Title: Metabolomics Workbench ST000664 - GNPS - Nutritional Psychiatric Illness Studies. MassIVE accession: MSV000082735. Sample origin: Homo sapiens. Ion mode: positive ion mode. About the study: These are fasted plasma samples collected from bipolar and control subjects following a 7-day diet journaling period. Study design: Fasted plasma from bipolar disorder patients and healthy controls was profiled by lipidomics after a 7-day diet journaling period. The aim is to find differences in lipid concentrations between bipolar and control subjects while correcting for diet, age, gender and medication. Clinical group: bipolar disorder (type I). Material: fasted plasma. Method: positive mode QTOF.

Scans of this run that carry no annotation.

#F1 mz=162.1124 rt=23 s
119.062	5
103.033	92
102.085	100
85.023	56
60.085	20
60.078	44
59.074	15
58.063	34
57.033	16

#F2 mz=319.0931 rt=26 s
319.094	71
274.908	5
236.914	23
220.940	53
218.942	23
138.939	100
136.940	56

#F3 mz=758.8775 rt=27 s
758.874	100
698.709	7
662.791	7
660.978	21
660.890	47
578.897	41
562.923	17
496.904	27
480.933	26
464.957	6
414.889	11
398.918	11
382.946	13
316.917	59
300.940	18
234.913	6
218.941	24
136.944	6

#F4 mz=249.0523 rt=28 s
249.056	100
232.114	6
232.100	1
231.138	1
203.177	1
189.166	5
186.098	11
166.951	31
136.072	28
128.060	2
119.087	4

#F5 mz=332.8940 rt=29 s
332.894	22
272.948	10
234.917	71
176.876	7
136.939	100

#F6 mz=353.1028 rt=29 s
353.104	100
311.037	5
293.000	7
291.032	6
271.147	3
271.043	6
270.950	67
255.101	3
255.056	10
254.972	10
254.918	10
232.985	4
172.913	7
172.906	8
136.940	4
114.093	3

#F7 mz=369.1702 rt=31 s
369.167	100
352.255	25
352.089	4
279.010	6
270.941	13
256.014	59
185.094	10
159.126	5
130.164	11
121.063	9
105.069	51
77.037	7
59.060	12

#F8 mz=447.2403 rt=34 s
447.240	100
430.202	2
430.188	6
389.070	2
195.040	2
60.067	7
59.062	35

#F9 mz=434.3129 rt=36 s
434.312	45
417.219	100
283.147	7
282.142	4
136.085	11
135.081	16
121.093	6
120.090	26
119.086	37
59.063	7

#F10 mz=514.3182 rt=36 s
514.317	100
454.159	1
415.212	14
281.135	2
135.082	2
119.086	8
100.113	20
83.087	2

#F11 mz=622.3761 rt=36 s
622.371	87
432.240	10
415.213	24
387.183	19
337.100	6
219.175	100
119.087	6

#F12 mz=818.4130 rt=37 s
818.407	19
432.238	46
415.212	100
404.206	15
387.180	27
281.138	6
119.086	11

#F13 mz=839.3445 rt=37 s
839.336	11
453.167	100
425.135	27

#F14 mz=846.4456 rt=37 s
846.438	17
432.237	43
415.210	100
281.139	7
119.086	11

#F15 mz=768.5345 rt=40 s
768.535	13
751.490	4
454.170	100
453.164	73
437.194	7
432.234	4
415.206	8
393.286	28
376.259	59

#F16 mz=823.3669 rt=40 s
823.360	24
437.193	100
409.162	27

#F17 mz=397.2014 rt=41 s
397.199	100
362.301	4
277.113	4
263.129	4
256.963	3
171.118	4
149.024	4
133.067	3
119.085	68

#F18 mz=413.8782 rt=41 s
397.276	46
397.252	30
341.194	85
267.122	100
232.980	23

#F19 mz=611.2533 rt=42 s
611.248	46
555.100	9
551.151	10
551.125	15
453.183	6
437.191	9
423.006	6
376.261	4
197.040	15
196.040	37
195.036	100
134.976	6
116.969	17

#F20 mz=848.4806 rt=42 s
434.244	33
433.241	50
432.238	36
417.218	59
416.215	100
415.211	64
282.143	5
281.139	6
120.089	6
119.086	17

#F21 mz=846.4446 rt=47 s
846.440	11
432.239	31
415.212	100
281.139	6
119.086	10

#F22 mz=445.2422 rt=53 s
445.240	100
364.332	1
195.036	2
59.063	29

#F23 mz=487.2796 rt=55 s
487.282	100
445.027	2
443.341	2
434.381	2
427.237	2
427.014	11
416.354	2
324.901	1
232.982	3
150.025	1
146.873	1
119.085	1
100.115	1
59.063	22

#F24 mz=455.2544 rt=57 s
455.254	100
453.749	1
438.351	3
438.331	2
437.308	2
420.324	3
374.310	2
353.190	3
261.113	3
240.152	1
119.085	1
59.062	27

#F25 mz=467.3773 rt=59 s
467.373	86
449.365	50
431.353	100
413.351	59
407.248	8
407.170	10
403.373	8
403.359	49
395.331	15
389.335	30
387.333	7
385.351	10
355.084	21
353.320	12
345.142	9
315.270	7
255.268	8
97.102	7

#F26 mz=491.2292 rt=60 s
491.235	100
489.655	1
473.370	12
431.243	2
403.368	2
370.935	1
195.037	2
59.064	21

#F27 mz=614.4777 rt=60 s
614.481	100
597.404	6
597.288	3
597.179	4
597.157	5
567.166	5
555.181	9
555.152	3
555.141	5
517.373	4
420.184	4
415.256	31
357.068	3
327.200	8
230.244	5
177.113	5
133.086	5
89.065	2

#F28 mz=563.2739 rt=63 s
563.274	100
561.518	2
546.380	1
545.417	1
527.303	1
503.308	4
503.283	1
503.259	1
502.973	1
502.924	1
483.404	3
441.841	1
420.209	1
195.037	6
59.063	14

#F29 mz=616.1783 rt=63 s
616.176	100
599.448	1
599.425	2
557.166	13
556.271	1
498.146	2
459.286	2
133.086	1

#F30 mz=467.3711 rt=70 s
449.353	49
431.359	100
421.375	18
413.350	18
413.330	12
403.375	18
403.354	35
319.224	16
161.135	15
95.084	6

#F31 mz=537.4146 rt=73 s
520.240	100
519.409	19
519.335	9
502.408	71
501.391	14
417.169	17
408.307	17
400.190	17
399.313	21
399.171	12
282.042	14
280.138	10
279.120	30
277.217	14
223.165	12
195.041	15
133.061	16
105.072	23

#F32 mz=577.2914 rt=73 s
577.293	100
560.396	20
560.378	3
559.388	8
517.338	1
472.967	3
419.183	21
278.217	4
277.221	5
260.205	3
89.062	2
59.062	15

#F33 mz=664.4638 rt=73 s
664.459	100
647.439	10
647.423	6
584.485	6
567.461	1
277.215	11
265.171	2
177.111	3
89.061	1

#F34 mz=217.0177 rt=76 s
217.020	100
173.077	3
158.012	6
157.025	3
130.914	1
98.975	24

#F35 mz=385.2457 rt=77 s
368.391	7
119.083	72
59.063	100

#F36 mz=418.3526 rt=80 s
418.352	100
401.344	16
401.202	2
400.328	6
383.329	7
383.309	8
383.290	4
382.324	4
355.284	12
298.951	3
236.163	2
224.209	3
200.155	2
195.041	2
177.128	2
140.083	1
129.052	5
113.092	2

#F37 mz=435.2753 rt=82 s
435.279	56
323.170	5
323.151	9
323.136	9
314.985	10
305.139	100
211.022	5
193.011	36
119.081	5

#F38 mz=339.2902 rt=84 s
339.293	100
297.030	9
274.977	12
256.971	44
256.956	6
237.033	13
219.019	36
198.149	5
180.978	5
159.013	7
158.997	20
98.975	12
81.071	5

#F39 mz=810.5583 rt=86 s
810.553	100
793.525	10
616.176	26
557.157	2
335.256	1
291.232	2
177.111	1
133.087	1

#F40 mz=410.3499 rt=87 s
410.345	86
393.351	14
393.323	40
393.303	14
393.231	19
392.366	7
375.288	21
357.278	18
339.279	5
297.267	14
279.169	11
239.147	100
177.125	6
177.111	6
167.032	11
149.023	70
133.086	41
89.062	20

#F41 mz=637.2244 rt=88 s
637.216	100
620.433	13
619.443	3
619.412	2
540.435	2
522.357	1
517.350	2
293.234	2
292.239	1
248.214	1
89.060	1
59.063	15

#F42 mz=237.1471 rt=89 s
195.037	90
159.034	5
158.998	6
152.994	5
134.978	12
116.968	100
114.954	7
98.976	14
88.937	7

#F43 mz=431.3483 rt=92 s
431.353	100
371.299	5
371.263	6
311.208	5
251.178	5
237.082	14
195.037	13
116.967	6
59.062	63

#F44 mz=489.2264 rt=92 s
489.229	100
472.352	28
429.142	25
409.374	14
383.147	20
369.172	30
267.167	11
249.109	14
195.033	17
116.968	7
111.040	2
105.070	36

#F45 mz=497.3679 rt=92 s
479.333	7
185.076	30
184.073	100
124.998	5

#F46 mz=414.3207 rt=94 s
397.295	100
291.232	6
271.155	96
247.206	5
209.118	6
165.091	15
133.085	7
121.066	15
89.060	6
71.089	4

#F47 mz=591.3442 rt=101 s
591.342	100
574.440	4
574.407	23
573.447	3
556.437	3
511.437	10
503.250	3
494.436	5
494.413	13
292.244	2
292.229	5
247.209	6
245.193	3
195.036	44
177.108	3
133.086	5
119.088	2
59.062	10

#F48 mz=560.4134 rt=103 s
560.414	100
543.392	37
463.405	5
403.230	14
349.274	2
315.189	2
305.246	5
209.110	2
177.113	5
133.084	4
89.061	2

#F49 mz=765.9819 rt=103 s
519.315	5
518.323	100
496.330	4
459.246	33
104.107	6

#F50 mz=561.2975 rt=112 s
561.300	100
559.506	2
544.393	17
543.430	1
543.382	2
519.332	2
519.194	3
505.274	3
503.235	1
501.180	10
404.234	2
403.235	1
306.247	2
283.185	1
261.218	2
133.086	2
121.065	2
59.063	10

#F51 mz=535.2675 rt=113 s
535.272	100
518.259	31
486.215	4
476.233	4
476.203	4
475.204	5
435.159	6
414.959	5
414.948	6
341.269	32
341.117	2
255.158	6
240.103	2
237.167	4
232.981	2
195.036	18
119.085	5
59.063	13

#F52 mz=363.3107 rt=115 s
363.308	100
346.277	6
321.228	21
304.236	7
304.217	7
303.218	100
251.043	5
195.123	73
195.037	6
177.113	8
151.094	5
133.087	15
89.061	18

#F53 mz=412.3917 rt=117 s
412.388	100
352.052	8
293.003	10
232.980	16
218.023	48
217.019	55
149.020	15
100.112	11
59.062	88

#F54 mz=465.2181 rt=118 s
465.225	37
448.335	11
430.321	6
405.166	6
331.141	63
313.136	15
299.111	5
281.105	10
237.164	19
235.148	100
223.148	17
220.125	39
197.072	7
193.108	5
167.068	6
167.058	6
145.106	11
119.085	19

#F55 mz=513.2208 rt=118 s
513.222	100
496.390	2
478.402	2
461.947	2
411.118	2
328.201	2
327.213	2
319.194	15
318.250	2
250.997	7
232.985	21
195.036	8
186.076	2
184.074	5
148.891	3
146.872	3
116.968	2

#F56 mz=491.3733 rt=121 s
491.371	100
323.101	5
303.229	10
297.245	47
275.198	7
211.131	9
195.035	4
59.064	3

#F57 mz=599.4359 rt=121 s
599.439	59
337.201	14
319.193	100

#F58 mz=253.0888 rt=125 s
253.089	13
195.036	100
134.979	5
116.968	66
59.062	38

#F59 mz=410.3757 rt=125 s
410.375	100
393.325	4
393.252	3
393.225	12
375.257	2
375.205	2
352.327	8
279.158	4
254.227	2
191.102	2
169.178	2
168.172	3
167.036	4
152.077	2
149.024	26
115.074	3
71.087	2
59.063	45

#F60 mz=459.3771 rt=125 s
459.380	100
402.076	7
401.078	3
371.182	12
297.244	2
59.063	29

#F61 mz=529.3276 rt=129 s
529.330	100
512.429	5
512.194	10
499.811	3
499.789	3
492.343	16
492.263	5
489.213	4
445.211	3
330.214	5
330.202	5
329.214	7
328.208	7
327.286	2
319.188	3
104.107	12
89.055	3
59.064	4

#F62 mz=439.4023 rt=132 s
422.356	69
240.152	79
239.149	100
177.112	7
151.094	4
134.090	9
133.086	27
90.065	4
89.060	22

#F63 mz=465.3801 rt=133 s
465.387	33
448.241	15
447.307	24
447.294	19
443.333	30
432.088	25
429.327	15
405.215	49
373.116	37
346.210	18
345.226	25
345.209	90
311.313	100
310.313	33
293.302	85
283.176	66
235.150	22
177.112	22

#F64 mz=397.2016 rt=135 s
397.198	100
380.345	11
356.209	8
352.319	9
335.294	8
317.287	4
314.208	14
296.197	28
295.191	7
263.123	5
198.136	5
197.131	8
196.124	8
150.022	7
149.020	6
135.082	9
133.066	7
119.085	78

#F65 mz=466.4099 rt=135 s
466.407	100
449.364	37
431.353	48
431.333	4
421.345	7
413.341	36
403.355	61
395.329	6
346.219	4
333.286	8
292.296	5
289.220	6
279.232	10
239.150	19
189.170	9
187.157	3
171.115	3
147.124	3

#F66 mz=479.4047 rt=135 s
479.403	100
359.244	1
359.217	7
317.189	2
299.192	10
299.170	1
195.036	7
116.967	3
100.110	1
59.062	11

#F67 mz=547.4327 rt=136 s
547.430	100
531.295	5
529.435	29
505.321	7
489.234	10
489.221	10
488.285	52
487.301	24
487.012	10
443.320	15
433.329	13
415.324	6
342.318	25
250.989	7
232.988	10
195.033	10
146.984	10
119.085	10

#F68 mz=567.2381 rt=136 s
567.237	100
550.469	3
531.279	6
509.383	10
291.161	2
195.033	1
119.092	1
59.063	21

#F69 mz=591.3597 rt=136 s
589.457	6
589.423	5
533.376	9
533.284	8
533.266	6
532.279	8
531.162	27
339.249	14
60.065	14
59.063	100

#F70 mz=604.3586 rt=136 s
604.357	100
587.323	12
544.217	3
531.276	31
524.448	20
487.265	5
464.315	2
235.148	7
119.089	4
74.096	13
73.079	10
59.062	1

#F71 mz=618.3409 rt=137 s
618.342	100
616.529	1
616.482	2
616.466	1
559.162	3
559.135	1
558.447	3
532.264	3
531.278	28
411.182	2
397.211	3
397.194	3
307.126	5
263.131	2
195.031	4
133.064	2
119.084	9
88.076	6

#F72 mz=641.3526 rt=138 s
641.356	37
623.430	4
560.479	4
111.092	100

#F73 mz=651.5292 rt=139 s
651.528	100
607.393	14
591.383	1
415.217	5
316.881	1
185.070	4
184.074	12
59.082	3
59.061	8

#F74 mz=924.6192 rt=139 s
924.621	22
668.271	10
546.352	5
532.339	7
412.044	8
411.039	10
394.357	100
377.325	66
217.023	7
195.122	29
